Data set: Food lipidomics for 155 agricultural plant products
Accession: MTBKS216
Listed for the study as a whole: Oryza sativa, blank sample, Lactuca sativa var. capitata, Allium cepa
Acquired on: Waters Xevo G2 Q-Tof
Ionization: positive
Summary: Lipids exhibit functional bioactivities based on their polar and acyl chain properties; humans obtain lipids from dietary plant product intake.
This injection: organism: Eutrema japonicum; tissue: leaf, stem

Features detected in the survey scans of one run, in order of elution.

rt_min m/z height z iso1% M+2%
10.45 785.747 6.1e2 - - -
10.45 1036.939 3.3e2 - - -
10.45 785.759 3.5e2 - - -
10.46 149.929 9.0e2 - - -
10.46 714.502 6.6e2 - - -
10.47 139.127 3.4e2 - - -
10.47 756.541 3.1e2 - - -
10.47 784.746 6.4e2 - - -
10.47 155.121 4.2e2 - - -
10.48 784.762 6.1e2 - - -
10.48 125.107 3.8e2 - - -
10.48 893.541 2.8e2 - - -
10.48 139.120 4.2e2 - - -
10.48 693.443 5.7e2 1 35 38
10.48 125.109 3.4e2 - - -
10.48 183.156 2.9e2 - - -
10.49 171.147 5.1e2 - - -
10.49 171.136 3.7e2 - - -
10.49 712.469 3.3e2 - - -
10.49 689.491 3.0e2 - - -
10.49 784.730 4.9e2 - - -
10.49 151.125 4.4e2 - - -
10.49 714.480 3.8e2 - - -
10.49 199.166 2.9e2 - - -
10.50 301.214 5.0e2 - - -
10.50 391.281 1.1e3 - - -
10.50 149.024 8.5e2 - - -
10.50 183.149 5.9e2 - - -
10.51 169.135 1.2e3 - - -
10.51 688.475 1.1e3 - - -
10.51 710.472 7.6e2 - - -
10.51 155.119 3.6e2 - - -
10.52 149.933 7.9e2 - - -
10.52 188.960 1.0e3 - - -
10.52 167.034 3.9e2 - - -
10.53 171.151 4.9e2 - - -
10.53 689.503 3.8e2 - - -
10.53 871.588 3.2e2 - - -
10.53 948.889 2.9e2 - - -
10.53 695.467 3.8e2 - - -
10.53 450.362 2.9e2 - - -
10.53 129.106 2.8e2 - - -
10.54 142.121 5.2e2 - - -
10.54 436.349 4.3e2 - - -
10.55 697.472 2.9e2 - - -
10.55 151.124 4.8e2 - - -
10.56 301.219 4.4e2 - - -
10.57 688.492 8.3e2 - - -
10.58 183.143 3.0e2 - - -
10.58 139.124 4.2e2 - - -
10.58 1012.929 3.1e2 - - -
10.59 171.144 3.0e2 - - -
10.59 413.255 2.8e2 - - -
10.59 689.488 7.3e2 - - -
10.59 710.470 6.1e2 1 54 -
10.59 125.106 4.4e2 - - -
10.59 693.454 4.0e2 1 29 -
10.59 155.117 3.6e2 - - -
10.60 149.026 5.0e2 - - -
10.60 427.369 3.7e2 - - -
10.60 715.507 3.0e2 - - -
10.61 301.213 4.3e2 - - -
10.61 573.483 3.1e2 - - -
10.61 714.517 4.4e2 - - -
10.61 839.799 3.5e2 - - -
10.62 693.446 3.5e2 - - -
10.62 716.515 3.1e2 - - -
10.62 156.138 4.0e2 - - -
10.62 427.378 3.8e2 - - -
10.63 338.331 3.2e2 - - -
10.63 715.484 3.0e2 - - -
10.63 688.480 7.2e2 - - -
10.63 778.535 4.5e2 - - -
10.63 199.172 3.0e2 - - -
10.63 128.104 4.7e2 - - -
10.63 158.155 3.2e2 - - -
10.63 693.464 3.0e2 - - -
10.64 190.955 7.2e2 - - -
10.64 714.493 5.8e2 - - -
10.64 301.217 4.3e2 1 32 -
10.64 717.421 4.4e2 - - -
10.64 716.506 4.3e2 - - -
10.64 781.742 3.9e2 - - -
10.65 167.035 4.2e2 - - -
10.65 841.818 4.0e2 - - -
10.65 137.113 2.9e2 - - -
10.65 169.134 1.0e3 - - -
10.65 800.760 3.9e2 - - -
10.66 151.121 4.5e2 - - -
10.66 125.110 2.9e2 - - -
10.66 128.107 6.9e2 - - -
10.66 149.020 3.7e2 - - -
10.66 715.423 3.2e2 - - -
10.67 338.340 4.4e2 - - -
10.67 251.186 3.1e2 - - -
10.67 111.088 3.1e2 - - -
10.67 151.127 3.1e2 - - -
10.68 714.508 8.0e2 - - -
10.68 688.508 5.0e2 - - -
10.68 842.819 3.5e2 - - -
10.68 716.526 3.1e2 - - -
10.69 936.894 5.1e2 - - -
10.69 841.797 5.2e2 - - -
10.69 142.122 4.1e2 - - -
10.69 183.149 3.8e2 - - -
10.70 710.472 7.2e2 1 63 -
10.70 868.809 3.4e2 - - -
10.70 693.454 4.2e2 - - -
10.70 756.547 3.1e2 1 58 -
10.70 599.503 2.9e2 - - -
10.70 827.805 4.0e2 - - -
10.71 800.765 1.1e3 1 13 -
10.71 690.497 3.4e2 - - -
10.71 839.789 1.1e3 - - -
10.71 111.093 3.5e2 - - -
10.72 840.807 1.3e3 - - -
10.72 169.133 9.6e2 - - -
10.72 871.569 3.9e2 - - -
10.72 689.491 3.6e2 - - -
10.72 781.729 3.5e2 - - -
10.72 781.751 4.2e2 - - -
10.72 868.829 3.3e2 1 54 -
10.73 714.506 6.3e2 - - -
10.73 207.154 3.8e2 - - -
10.73 183.145 3.4e2 - - -
10.73 715.417 4.6e2 - - -
10.73 392.285 4.4e2 - - -
10.73 936.895 3.6e2 - - -
10.73 839.820 6.6e2 - - -
10.73 694.448 3.6e2 - - -
10.73 338.343 3.5e2 - - -
10.73 165.139 2.9e2 - - -
10.74 167.032 4.3e2 - - -
10.74 195.124 3.0e2 - - -
10.74 840.799 1.2e3 1 27 -
10.74 190.957 8.7e2 - - -
10.75 826.799 8.9e2 - - -
10.75 1129.061 3.9e2 - - -
10.75 1128.065 3.4e2 - - -
10.75 715.513 3.1e2 - - -
10.75 171.106 4.0e2 - - -
10.75 1128.083 3.8e2 - - -
10.75 191.072 3.0e2 - - -
10.76 183.149 4.9e2 - - -
10.76 199.169 4.0e2 - - -
10.76 781.744 3.3e2 - - -
10.76 111.092 3.0e2 - - -
10.77 170.128 1.2e3 - - -
10.77 914.845 2.9e2 - - -
10.77 710.455 5.7e2 - - -
10.77 128.108 5.7e2 - - -
10.77 841.817 3.3e2 - - -
10.77 719.463 3.1e2 - - -
10.78 689.498 4.2e2 - - -
10.78 779.539 4.1e2 1 39 -
10.78 129.107 3.7e2 - - -
10.79 171.147 5.2e2 - - -
10.80 139.123 6.8e2 - - -
10.80 711.479 2.8e2 - - -
10.81 839.804 4.3e2 - - -
10.81 1127.062 3.7e2 - - -
10.81 183.153 3.8e2 - - -
10.81 151.127 3.1e2 - - -
10.82 714.489 4.8e2 - - -
10.82 125.108 3.2e2 - - -
10.82 169.131 7.5e2 - - -
10.82 427.373 5.9e2 1 27 -
10.82 149.019 5.0e2 - - -
10.83 694.441 5.3e2 - - -
10.83 871.564 3.6e2 - - -
10.83 188.959 8.4e2 - - -
10.83 688.491 7.2e2 - - -
10.83 693.443 6.4e2 - - -
10.84 710.473 5.6e2 - - -
10.84 778.539 4.2e2 - - -
10.84 338.342 3.2e2 - - -
10.84 301.215 3.7e2 - - -
10.85 190.959 7.4e2 - - -
10.85 207.157 4.3e2 - - -
10.85 183.152 3.9e2 - - -
10.85 167.033 2.8e2 - - -
10.85 111.091 2.8e2 - - -
10.86 714.501 5.1e2 - - -
10.86 155.115 4.2e2 - - -
10.86 156.139 4.1e2 - - -
10.86 712.500 3.3e2 - - -
10.86 392.284 3.7e2 - - -
10.87 167.037 4.7e2 - - -
10.87 778.526 4.7e2 - - -
10.87 171.151 5.6e2 - - -
10.88 693.447 5.0e2 - - -
10.88 711.483 4.3e2 - - -
10.88 129.103 5.0e2 - - -
10.88 715.426 2.8e2 - - -
10.89 167.028 4.7e2 - - -
10.89 188.956 1.1e3 - - -
10.89 149.024 7.5e2 - - -
10.89 716.515 3.2e2 - - -
10.90 391.277 1.2e3 - - -
10.90 688.479 6.1e2 1 49 -
10.90 714.491 5.5e2 1 45 -
10.90 171.146 4.5e2 - - -
10.90 697.476 2.9e2 - - -
10.90 712.483 3.2e2 - - -
10.91 812.773 3.2e2 - - -
10.92 183.147 4.2e2 - - -
10.92 199.168 3.9e2 - - -
10.93 427.375 5.0e2 - - -
10.93 171.153 4.9e2 - - -
10.93 155.118 4.8e2 - - -
10.94 128.108 5.3e2 - - -
10.94 125.110 4.2e2 - - -
10.94 183.150 5.7e2 - - -
10.94 151.123 3.5e2 - - -
10.94 693.434 3.4e2 - - -
10.95 688.483 6.6e2 - - -
10.95 756.539 3.1e2 - - -
10.96 712.497 4.4e2 - - -
10.96 111.094 3.0e2 - - -
10.97 147.934 8.8e2 - - -
10.97 714.495 5.4e2 - - -
10.97 139.120 3.0e2 - - -
10.97 170.129 1.1e3 - - -
10.97 279.157 3.3e2 - - -
10.98 169.131 9.1e2 - - -
10.98 338.342 3.8e2 - - -
10.98 149.030 5.3e2 - - -
10.98 142.124 3.0e2 - - -
10.99 190.959 8.5e2 - - -
10.99 169.139 6.9e2 - - -
10.99 165.143 3.0e2 - - -
10.99 714.510 6.0e2 - - -
10.99 167.035 4.0e2 - - -
11.00 149.932 9.6e2 - - -
11.00 338.349 6.6e2 - - -
11.00 139.125 7.0e2 - - -
11.00 149.022 6.2e2 - - -
11.00 207.157 6.2e2 - - -
11.00 156.138 2.8e2 - - -
11.01 171.148 6.1e2 - - -
11.01 279.096 2.8e2 - - -
11.01 688.490 8.2e2 1 22 -
11.01 715.508 3.3e2 - - -
11.01 183.153 3.9e2 - - -
11.02 125.112 3.6e2 - - -
11.03 392.293 3.2e2 - - -
11.04 169.135 6.7e2 - - -
11.04 125.109 4.8e2 - - -
11.04 812.764 4.2e2 - - -
11.04 237.163 3.5e2 - - -
11.04 392.287 3.3e2 - - -
11.05 167.033 2.9e2 - - -
11.05 199.173 2.9e2 - - -
11.05 710.473 6.8e2 - - -
11.05 713.487 6.1e2 - - -
11.05 171.152 4.3e2 - - -
11.06 151.123 5.2e2 - - -
11.07 301.220 4.2e2 - - -
11.07 719.477 3.7e2 - - -
11.07 188.959 8.2e2 - - -
11.07 778.526 3.0e2 1 43 -
11.08 139.127 5.7e2 - - -
11.08 756.539 3.9e2 - - -
11.08 129.104 3.3e2 - - -
11.08 871.560 5.9e2 - - -
11.08 183.150 4.8e2 - - -
11.08 137.109 3.2e2 - - -
11.09 712.486 4.0e2 - - -
11.09 241.196 3.4e2 - - -
11.09 710.503 3.3e2 - - -
11.10 167.037 3.2e2 - - -
11.10 756.549 2.8e2 - - -
11.10 155.118 3.6e2 - - -
11.10 711.469 3.4e2 - - -
11.11 111.095 4.6e2 - - -
11.12 169.135 9.4e2 - - -
11.12 151.125 5.8e2 - - -
11.12 694.451 3.8e2 - - -
11.13 690.479 3.1e2 - - -
11.14 893.536 3.8e2 - - -
11.14 129.104 3.7e2 - - -
11.14 167.032 4.1e2 - - -
11.14 279.159 3.1e2 - - -
11.15 169.133 1.0e3 - - -
11.15 171.155 3.9e2 - - -
11.15 688.497 5.0e2 - - -
11.15 167.039 3.2e2 - - -
11.16 688.468 6.3e2 - - -
11.16 151.118 3.6e2 - - -
11.16 909.886 3.0e2 - - -
11.16 450.357 2.9e2 - - -
11.17 392.296 4.3e2 - - -
11.17 169.138 7.7e2 - - -
11.17 714.514 7.6e2 - - -
11.18 671.453 3.1e2 - - -
11.18 207.162 2.9e2 - - -
11.18 171.146 5.5e2 - - -
11.18 243.020 3.5e2 - - -
11.18 170.132 1.0e3 - - -
11.18 149.025 8.0e2 - - -
11.18 427.382 3.1e2 - - -
11.19 171.151 3.9e2 - - -
11.19 183.154 3.8e2 - - -
11.19 207.167 2.9e2 - - -
11.19 190.960 6.9e2 - - -
11.19 301.222 5.0e2 - - -
11.20 114.094 5.1e2 - - -
11.20 871.572 3.3e2 - - -
11.20 391.284 1.3e3 - - -
11.20 694.440 2.9e2 - - -
11.21 199.169 3.6e2 - - -
11.21 169.136 9.4e2 - - -
11.22 868.838 4.9e2 - - -
11.22 279.161 4.6e2 - - -
11.22 125.110 3.3e2 - - -
11.23 301.213 5.2e2 - - -
11.23 826.805 9.0e2 - - -
11.23 867.795 4.2e2 - - -
11.23 129.103 3.1e2 - - -
11.24 169.133 8.2e2 - - -
11.24 188.960 6.9e2 - - -
11.24 251.188 4.8e2 - - -
11.24 187.128 3.9e2 - - -
11.24 716.525 3.2e2 - - -
11.25 826.795 9.7e2 - - -
11.25 167.034 4.2e2 - - -
11.25 715.506 3.7e2 - - -
11.25 190.956 7.0e2 - - -
11.26 147.933 9.3e2 - - -
11.26 279.154 7.1e2 - - -
11.26 128.109 5.5e2 - - -
11.26 714.512 4.7e2 - - -
11.26 427.375 4.6e2 - - -
11.27 710.479 7.0e2 - - -
11.27 827.807 6.1e2 - - -
11.27 689.496 3.8e2 - - -
11.27 125.107 2.8e2 - - -
11.27 827.793 6.6e2 - - -
11.27 219.181 4.5e2 - - -
11.28 338.342 3.4e2 - - -
11.28 715.443 2.9e2 - - -
11.28 206.150 2.8e2 - - -
11.28 711.475 3.2e2 - - -
11.29 688.494 1.2e3 - - -
11.29 871.570 3.6e2 - - -
11.29 207.157 3.4e2 - - -
11.31 778.536 2.9e2 - - -
11.31 151.121 4.4e2 - - -
11.32 207.161 3.4e2 - - -
11.32 111.095 3.3e2 - - -
11.32 338.346 3.7e2 - - -
11.32 183.156 2.8e2 - - -
11.32 893.536 4.6e2 - - -
11.32 688.470 3.8e2 - - -
11.33 183.148 5.3e2 - - -
11.33 171.149 4.4e2 - - -
11.34 427.383 5.4e2 - - -
11.34 780.561 3.2e2 - - -
11.34 114.093 2.8e2 - - -
11.34 573.498 3.4e2 - - -
11.35 333.240 3.4e2 - - -
11.35 867.818 3.2e2 1 82 -
11.36 151.124 4.5e2 - - -
11.36 301.215 4.2e2 - - -
11.36 137.109 3.8e2 - - -
11.36 156.144 3.5e2 - - -
11.36 712.489 3.4e2 1 64 -
11.37 156.138 3.2e2 - - -
11.37 716.508 2.9e2 - - -
11.38 714.506 5.4e2 - - -
11.38 151.128 5.4e2 - - -
11.38 392.291 2.9e2 - - -
11.38 188.959 9.9e2 - - -
11.38 170.130 9.0e2 - - -
11.38 125.109 5.0e2 - - -
11.39 183.154 4.8e2 - - -
11.39 1195.144 3.3e2 - - -
11.39 688.486 7.2e2 - - -
11.39 128.108 4.4e2 - - -
11.39 279.155 3.0e2 - - -
11.40 207.164 3.5e2 - - -
11.41 149.931 1.1e3 - - -
11.41 170.134 6.5e2 - - -
11.41 279.162 3.7e2 - - -
11.42 239.163 3.0e2 - - -
11.42 427.373 3.6e2 - - -
11.43 1196.128 7.7e2 - - -
11.43 1195.143 5.7e2 - - -
11.43 151.120 3.7e2 - - -
11.44 155.121 3.1e2 - - -
11.44 1195.092 5.1e2 - - -
11.44 139.125 4.1e2 - - -
11.44 153.136 3.3e2 - - -
11.45 714.502 5.7e2 - - -
11.45 129.101 3.6e2 - - -
11.45 151.126 3.4e2 - - -
11.45 206.152 3.3e2 - - -
11.45 169.135 1.1e3 - - -
11.45 392.281 5.2e2 - - -
11.45 167.037 3.9e2 - - -
